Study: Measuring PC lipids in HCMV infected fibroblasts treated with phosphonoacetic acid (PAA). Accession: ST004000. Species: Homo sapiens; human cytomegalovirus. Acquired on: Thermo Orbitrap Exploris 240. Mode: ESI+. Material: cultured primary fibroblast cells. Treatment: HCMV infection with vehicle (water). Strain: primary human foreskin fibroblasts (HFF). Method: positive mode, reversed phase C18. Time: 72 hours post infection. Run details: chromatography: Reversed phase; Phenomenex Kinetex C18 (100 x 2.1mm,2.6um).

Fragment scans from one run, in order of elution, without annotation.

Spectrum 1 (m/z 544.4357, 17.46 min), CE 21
strong (>30%): 57.9542 102.1277 151.1798 158.9641 227.0839 337.8094 370.2149

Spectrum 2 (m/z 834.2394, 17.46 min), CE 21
strong (>30%): 834.2373
medium (5-30%): 172.1696 191.2268 225.0428 271.7039 299.0626 355.0693 357.0699 455.5308 741.4413

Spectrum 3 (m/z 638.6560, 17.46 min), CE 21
strong (>30%): 102.1277
medium (5-30%): 103.1307 145.8480 177.7819 199.8876 276.9271 282.8759 322.0319 327.7561 550.1840

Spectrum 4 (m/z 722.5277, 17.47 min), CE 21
strong (>30%): 607.3912 663.4532 722.5266
medium (5-30%): 495.2652 551.3275
weak (<5%): 80.0263 105.9464 123.0039 495.2278 608.3904

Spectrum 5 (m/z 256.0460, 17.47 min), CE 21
strong (>30%): 194.0092 256.0461
medium (5-30%): 88.0756 125.1071

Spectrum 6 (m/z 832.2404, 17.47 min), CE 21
strong (>30%): 355.0703 832.2375
medium (5-30%): 125.0556 170.1544 221.0846 281.0508 285.0092 299.0616 331.9343 359.0280

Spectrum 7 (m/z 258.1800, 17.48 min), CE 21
strong (>30%): 258.1788
weak (<5%): 107.9040 144.0315 196.0051 198.1864 231.7758

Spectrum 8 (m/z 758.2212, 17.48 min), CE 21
strong (>30%): 299.0615 758.2213
medium (5-30%): 149.0449 221.0842 281.0509 355.0695 359.0279 415.0369 429.0892 503.1078

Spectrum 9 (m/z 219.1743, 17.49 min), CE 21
strong (>30%): 219.1743
weak (<5%): 143.9447 147.0656

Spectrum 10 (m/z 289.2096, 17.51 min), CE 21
strong (>30%): 88.1121
medium (5-30%): 80.1180 84.1807 94.7318 128.1197 144.5842 221.5343

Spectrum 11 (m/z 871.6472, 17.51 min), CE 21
strong (>30%): 209.2014
medium (5-30%): 158.1191 182.0931 226.9796 306.9305 447.7531 568.0388 652.8697 759.9602 817.5789

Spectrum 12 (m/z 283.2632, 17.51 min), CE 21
strong (>30%): 283.2631
medium (5-30%): 66.9982 133.0860 149.1272 241.1118

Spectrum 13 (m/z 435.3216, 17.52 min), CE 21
strong (>30%): 435.3259
medium (5-30%): 60.7160 61.6028 63.3710 67.1338 90.7241 119.0665 281.7529

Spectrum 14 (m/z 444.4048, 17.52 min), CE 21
strong (>30%): 52.9702 71.8838 129.1407 134.9651 190.9185 252.1947 268.7794 359.0288

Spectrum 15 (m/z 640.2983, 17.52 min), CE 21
strong (>30%): 102.1277
medium (5-30%): 84.9149 103.1315 277.7656 283.2853 337.7724 404.0960 532.6598 566.5685

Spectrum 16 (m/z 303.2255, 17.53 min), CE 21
strong (>30%): 102.1277
medium (5-30%): 59.9805 79.0281 80.8828 105.1115 151.0147 195.0995 224.8451 230.8925

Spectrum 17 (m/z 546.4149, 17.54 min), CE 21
strong (>30%): 86.9769 114.0143 139.8412 156.1380 186.0811 223.0566 233.8982 265.2803 282.9471 514.2529

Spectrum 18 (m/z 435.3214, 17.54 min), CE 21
strong (>30%): 81.1072 123.8607 149.0231 198.1429 206.0438 320.7598 335.1664

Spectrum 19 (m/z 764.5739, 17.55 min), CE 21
strong (>30%): 102.1276 764.5736
weak (<5%): 607.3903 663.4518

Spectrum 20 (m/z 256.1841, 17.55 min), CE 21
strong (>30%): 256.1840
weak (<5%): 125.1073 157.0792 194.0093

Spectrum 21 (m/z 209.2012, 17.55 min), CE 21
strong (>30%): 209.2010
weak (<5%): 149.0233 167.0339

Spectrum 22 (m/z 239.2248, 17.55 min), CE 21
strong (>30%): 102.1277
medium (5-30%): 140.1437 196.9776 223.8212

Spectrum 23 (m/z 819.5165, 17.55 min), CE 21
strong (>30%): 85.9233 124.0708 156.1749 207.7648 349.8914 369.0443 458.3477 484.8355 635.5288 724.3471

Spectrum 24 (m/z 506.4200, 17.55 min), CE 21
strong (>30%): 63.8961 116.1069 162.8817 187.2308 235.9221 318.0145 401.9041 470.9741

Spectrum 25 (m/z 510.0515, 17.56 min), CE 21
strong (>30%): 75.9825 471.3557 493.1346 502.8434

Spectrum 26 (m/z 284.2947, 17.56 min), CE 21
strong (>30%): 284.2946
weak (<5%): 284.0557

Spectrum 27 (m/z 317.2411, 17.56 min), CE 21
strong (>30%): 102.1276
medium (5-30%): 52.8951 73.0777 113.9097 145.1826 189.0845 214.1674

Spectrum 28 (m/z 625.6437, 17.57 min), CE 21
strong (>30%): 88.1121 89.1154 513.2555 625.6404
medium (5-30%): 65.9597 82.0804 429.4404 526.0869 562.9767 569.3193

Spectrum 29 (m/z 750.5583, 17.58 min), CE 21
strong (>30%): 88.1120 750.5581
weak (<5%): 607.3923 663.4550

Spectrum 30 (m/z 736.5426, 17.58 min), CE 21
strong (>30%): 736.5422
medium (5-30%): 495.2657 551.3286 607.3904 663.4526
weak (<5%): 116.9512 128.0640 227.8242 460.2032 537.9385

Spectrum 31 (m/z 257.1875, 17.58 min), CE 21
strong (>30%): 257.1875
weak (<5%): 77.9427 102.1065 162.0874 192.9734 195.0122 196.0050 223.9087 223.9753 249.1069

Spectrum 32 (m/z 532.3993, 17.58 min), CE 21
strong (>30%): 77.0796 142.1224
medium (5-30%): 90.0519 103.8898 114.9741 168.1149 187.1183 351.7732

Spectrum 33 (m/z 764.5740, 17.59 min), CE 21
strong (>30%): 102.1276 103.1310
medium (5-30%): 193.9729 389.1140 421.6578 623.4747

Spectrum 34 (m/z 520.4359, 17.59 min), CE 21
strong (>30%): 94.8799 115.0443 230.9906 289.0956 310.9537 343.0982

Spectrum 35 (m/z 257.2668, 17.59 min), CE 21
strong (>30%): 257.2668
weak (<5%): 86.0370 110.8488 117.1144 162.0579 175.0715 195.0129 196.0053 200.9233 202.0887

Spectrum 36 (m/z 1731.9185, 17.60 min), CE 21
strong (>30%): 247.3153 263.4115 322.7751 552.6707 688.9944 816.7108 936.2210 1179.6149 1189.6687 1206.3860

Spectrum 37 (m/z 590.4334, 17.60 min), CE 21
strong (>30%): 102.1276
medium (5-30%): 90.8953 107.9666 393.7033 460.7959 590.4276

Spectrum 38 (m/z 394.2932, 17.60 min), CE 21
strong (>30%): 151.0274 168.0372 209.1176
medium (5-30%): 65.0312 137.8390 149.0234 150.0266 210.8481 307.9159 394.2969

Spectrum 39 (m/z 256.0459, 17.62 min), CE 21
strong (>30%): 194.0094 256.0460
medium (5-30%): 102.0911 125.1075

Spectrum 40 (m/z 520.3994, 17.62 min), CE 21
strong (>30%): 102.9071 177.1287 227.7543 256.1184 264.7433 271.1298 366.1585 441.3216 480.4180

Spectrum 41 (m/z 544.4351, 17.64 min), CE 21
strong (>30%): 86.0272 87.1001 158.0198 181.9011 220.9785 236.8255 246.8514 536.9881

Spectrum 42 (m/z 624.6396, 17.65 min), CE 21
strong (>30%): 88.1120 624.6351
medium (5-30%): 66.9611 84.9217 221.0845 295.1026 299.3058 513.2588 537.5345 565.5684

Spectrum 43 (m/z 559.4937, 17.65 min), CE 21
strong (>30%): 72.0395 167.8172 343.6928 359.7086 451.6935 500.4151 521.3356 538.0899 556.3458

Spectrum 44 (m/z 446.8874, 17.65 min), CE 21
strong (>30%): 52.2816 69.1102 73.3428 154.7043 159.2338 174.9389 191.3186 235.3028 250.8586

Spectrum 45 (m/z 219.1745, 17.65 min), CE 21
strong (>30%): 219.1742
weak (<5%): 50.0407 56.0336 136.1801 177.0915 203.7629 212.2414

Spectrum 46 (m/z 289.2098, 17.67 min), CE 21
strong (>30%): 88.1120
medium (5-30%): 94.0303 173.8440 177.9762

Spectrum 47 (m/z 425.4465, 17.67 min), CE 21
strong (>30%): 82.0589 158.9643 195.9065 335.9861

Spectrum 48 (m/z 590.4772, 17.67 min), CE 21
strong (>30%): 102.1277
medium (5-30%): 234.8191 345.2859 409.8391 478.4579

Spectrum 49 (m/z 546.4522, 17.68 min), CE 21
strong (>30%): 102.1273 114.8755 156.1383 169.0721 196.0683 236.2110 268.0649 290.7610 423.1740 504.2398

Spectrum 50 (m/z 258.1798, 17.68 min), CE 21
strong (>30%): 258.1790
medium (5-30%): 196.0056
weak (<5%): 88.0636 141.0184

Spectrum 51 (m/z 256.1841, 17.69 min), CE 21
strong (>30%): 256.1839
weak (<5%): 125.1073 174.1059 194.0092

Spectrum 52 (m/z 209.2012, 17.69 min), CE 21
strong (>30%): 209.2010
weak (<5%): 149.0232 167.0338

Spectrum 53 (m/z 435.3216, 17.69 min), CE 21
strong (>30%): 435.3255
medium (5-30%): 50.3903 52.4537 52.7678 55.3627 101.5641 113.6016 172.9956 191.9206 196.4838

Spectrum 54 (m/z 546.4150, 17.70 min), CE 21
strong (>30%): 64.0690 66.9367 78.0839 156.1382 242.7765 291.2834 352.2691 427.0093 504.7867

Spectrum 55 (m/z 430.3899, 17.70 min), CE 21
strong (>30%): 158.9642
medium (5-30%): 60.0808 64.9775 79.0846 132.9389 149.8694 197.0596 401.7930 430.3864

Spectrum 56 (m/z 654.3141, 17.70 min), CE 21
strong (>30%): 88.1120
medium (5-30%): 239.8847 255.9679 317.8125 565.6854 581.4604

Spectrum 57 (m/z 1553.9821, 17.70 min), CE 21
strong (>30%): 170.5292 207.5460 272.3540 364.0098 490.2466 825.1869 1159.5944 1301.9600 1392.9297 1405.0134

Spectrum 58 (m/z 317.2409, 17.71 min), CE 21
strong (>30%): 102.1277
medium (5-30%): 273.0676

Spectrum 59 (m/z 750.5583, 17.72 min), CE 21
strong (>30%): 88.1120 750.5582
weak (<5%): 607.3909 663.4546

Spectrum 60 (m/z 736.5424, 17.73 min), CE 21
strong (>30%): 736.5416
medium (5-30%): 495.2646 551.3284 607.3920 663.4536
weak (<5%): 196.1864 214.0470 352.3055 603.7297

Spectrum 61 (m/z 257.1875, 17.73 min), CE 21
strong (>30%): 257.1875
weak (<5%): 69.9321 194.0088 195.0123

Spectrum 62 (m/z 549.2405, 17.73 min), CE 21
strong (>30%): 62.9175 64.9774 99.0841 158.8328 210.9507 297.0463 375.6617

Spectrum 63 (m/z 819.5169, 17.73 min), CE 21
strong (>30%): 149.8108 156.1750 202.0887 278.8769 525.2770

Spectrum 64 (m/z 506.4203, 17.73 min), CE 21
strong (>30%): 66.0674 128.0953 334.0145 442.2518

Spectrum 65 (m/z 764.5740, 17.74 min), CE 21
strong (>30%): 102.1277 764.5739
weak (<5%): 85.1012 607.3907 663.4546

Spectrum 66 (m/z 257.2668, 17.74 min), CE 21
strong (>30%): 257.2669
weak (<5%): 57.9562 150.0590 155.8204 195.0126 196.0056

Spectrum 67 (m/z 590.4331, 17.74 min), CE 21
strong (>30%): 102.1278
medium (5-30%): 76.9340 97.0715 116.1058 143.1902 149.9080 218.0311 487.2150 551.3668 590.4312

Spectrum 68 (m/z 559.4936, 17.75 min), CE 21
strong (>30%): 70.0456 74.9884 106.8685 170.1541 333.1327 447.8062 529.6485

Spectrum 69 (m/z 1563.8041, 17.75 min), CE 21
strong (>30%): 180.7387 195.7342 224.4003 305.2001 512.5198 960.8592 1089.8689

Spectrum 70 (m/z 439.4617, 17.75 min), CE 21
strong (>30%): 60.7252 70.5738 70.7577 81.2512 183.4884 210.9047 368.6183

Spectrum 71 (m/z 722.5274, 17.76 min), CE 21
strong (>30%): 607.3901 722.5266
medium (5-30%): 495.2656 551.3276 663.4529
weak (<5%): 129.0173 500.6578 608.3891 618.5573 664.4599

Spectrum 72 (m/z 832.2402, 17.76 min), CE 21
strong (>30%): 355.0695 832.2406
medium (5-30%): 107.1409 239.0952 265.8901 274.7679 281.0516 299.0613 404.8708 808.8915

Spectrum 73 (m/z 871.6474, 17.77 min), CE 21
strong (>30%): 209.2011
medium (5-30%): 106.8643 108.9589 338.6884 368.1646 369.1593 489.3698 498.5474

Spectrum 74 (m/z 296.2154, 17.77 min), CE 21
strong (>30%): 207.1856 296.2156
medium (5-30%): 125.1073
weak (<5%): 83.0855 239.1567

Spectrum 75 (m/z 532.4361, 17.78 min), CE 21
strong (>30%): 142.1227
medium (5-30%): 65.0622 119.1375 174.9891 177.1165 249.7575 316.8945 440.2245 488.2547 517.7276

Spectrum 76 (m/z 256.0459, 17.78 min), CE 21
strong (>30%): 194.0092 256.0459
medium (5-30%): 125.1072

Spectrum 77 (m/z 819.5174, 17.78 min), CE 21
strong (>30%): 85.9020 494.2924 565.5773 713.6789 814.7402

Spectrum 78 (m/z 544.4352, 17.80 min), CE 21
strong (>30%): 71.9027 73.9855 170.9829 224.0203 227.0835

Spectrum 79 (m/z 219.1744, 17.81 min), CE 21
strong (>30%): 219.1741
weak (<5%): 202.8781 215.7836

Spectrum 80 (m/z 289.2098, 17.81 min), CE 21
strong (>30%): 88.1121
medium (5-30%): 53.3836 54.9685 69.1799 79.3093 79.3733 96.3968 114.6648 136.7158

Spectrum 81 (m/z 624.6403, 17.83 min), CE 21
strong (>30%): 88.1121 203.0862
medium (5-30%): 106.9901 251.3091 295.7806 391.7412 513.2569 566.5716 569.3167 601.2563

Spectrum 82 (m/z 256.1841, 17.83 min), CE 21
strong (>30%): 256.1839
weak (<5%): 88.0756 125.1073 194.0091

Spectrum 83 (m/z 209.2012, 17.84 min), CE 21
strong (>30%): 209.2010
weak (<5%): 149.0233 167.0337

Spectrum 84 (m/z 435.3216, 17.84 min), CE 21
strong (>30%): 180.9300 308.6626 318.3229 435.3264
medium (5-30%): 217.9054

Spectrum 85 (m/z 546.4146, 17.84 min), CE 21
strong (>30%): 144.1035 148.9764 156.1382 402.1021 524.0797

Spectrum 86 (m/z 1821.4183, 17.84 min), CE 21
strong (>30%): 172.1248 187.2171 228.8631 228.8787 239.1523 275.6543 301.6605 323.1907 477.6016 1483.3678

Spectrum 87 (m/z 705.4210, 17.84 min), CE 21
strong (>30%): 137.9303 141.0053 164.1734 183.8277 200.1897 230.9492 327.2678

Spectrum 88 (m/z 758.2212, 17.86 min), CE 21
strong (>30%): 299.0619 758.2213
medium (5-30%): 149.0451 281.0510 341.0177 355.0701 359.0286 415.0369 429.0889 503.1088

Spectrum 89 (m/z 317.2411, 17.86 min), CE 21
strong (>30%): 102.1276
medium (5-30%): 71.0320 84.0051 84.8773

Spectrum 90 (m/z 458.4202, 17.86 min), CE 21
strong (>30%): 55.1621 56.8829 58.1264 60.4693 88.1120 88.7778 97.2884 100.0589 100.6103 120.3741

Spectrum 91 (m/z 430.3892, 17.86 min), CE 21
strong (>30%): 158.9641
medium (5-30%): 60.0809 64.9774 98.9844 191.8569 234.0339 349.9548 359.0296 430.3900

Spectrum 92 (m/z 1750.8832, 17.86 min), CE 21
strong (>30%): 245.2062 340.3806 460.5547 559.9972 560.8890 1280.8843 1297.2567 1528.2748 1712.5795 1730.4305

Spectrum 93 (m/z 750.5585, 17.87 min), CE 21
strong (>30%): 88.1120 750.5582
weak (<5%): 551.3301 607.3920 663.4534

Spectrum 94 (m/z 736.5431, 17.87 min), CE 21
strong (>30%): 736.5420
medium (5-30%): 551.3277 607.3885 663.4537
weak (<5%): 121.0495 210.9106 267.3367 464.8898 495.2639 508.9688

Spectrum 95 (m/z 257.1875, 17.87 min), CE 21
strong (>30%): 257.1876
weak (<5%): 75.0974 101.1120 180.9911 195.0127 205.8913 208.2564 240.0812

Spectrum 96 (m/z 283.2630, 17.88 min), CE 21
strong (>30%): 283.2632
medium (5-30%): 61.0532 66.0844 74.9238 89.0598 160.0913 253.2216

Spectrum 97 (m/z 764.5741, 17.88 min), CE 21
strong (>30%): 102.1277 764.5741
weak (<5%): 607.3897 663.4529

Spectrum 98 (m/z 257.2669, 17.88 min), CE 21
strong (>30%): 257.2669
weak (<5%): 100.1306 128.0693 195.0125 196.0050 226.1239

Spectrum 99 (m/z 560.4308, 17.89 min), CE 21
strong (>30%): 64.9773 74.9051 170.1543 368.1313 462.1411

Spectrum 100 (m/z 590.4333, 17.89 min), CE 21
strong (>30%): 102.1277 590.4325
medium (5-30%): 156.9970 206.7562 216.1282 429.8593 501.0730 518.4902 579.7951
